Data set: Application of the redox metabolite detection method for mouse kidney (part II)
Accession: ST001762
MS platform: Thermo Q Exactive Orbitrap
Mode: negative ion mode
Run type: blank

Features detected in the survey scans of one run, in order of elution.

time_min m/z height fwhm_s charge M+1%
17.43 436.827 5.0e4 4 - -
17.43 312.914 4.5e4 19 - -
17.43 234.158 3.6e4 14 - -
17.43 111.009 2.6e4 9 - -
17.43 277.144 2.4e4 3 - -
17.46 176.895 4.7e4 15 - -
17.46 328.888 4.5e4 12 - -
17.46 137.024 3.5e4 15 - -
17.46 330.860 3.0e4 6 - -
17.46 111.020 2.9e4 9 - -
17.46 147.030 2.8e4 9 - -
17.46 111.045 2.7e4 16 - -
17.46 216.854 2.7e4 9 - -
17.46 392.835 2.6e4 18 - -
17.48 200.174 5.0e4 9 - -
17.48 157.051 3.9e4 22 - -
17.48 122.025 3.6e4 52 - -
17.48 137.036 3.5e4 70 - -
17.48 220.147 3.4e4 10 - -
17.48 510.876 3.1e4 9 - -
17.48 371.067 2.9e4 13 - -
17.48 278.850 2.7e4 13 - -
17.48 265.164 2.5e4 7 - -
17.48 378.857 2.5e4 6 - -
17.48 434.842 2.4e4 4 - -
17.51 170.028 3.9e4 22 - -
17.51 172.142 3.8e4 10 - -
17.51 268.925 3.5e4 15 - -
17.51 160.949 3.3e4 34 - -
17.51 286.922 3.1e4 12 - -
17.51 416.842 3.0e4 16 - -
17.51 114.952 2.5e4 7 - -
17.53 91.040 4.5e4 40 - -
17.53 154.087 3.9e4 21 - -
17.53 99.009 3.6e4 31 - -
17.53 287.880 3.1e4 4 - -
17.53 372.877 2.8e4 9 - -
17.56 92.022 3.9e4 10 - -
17.56 278.881 3.7e4 13 - -
17.56 133.066 2.9e4 12 - -
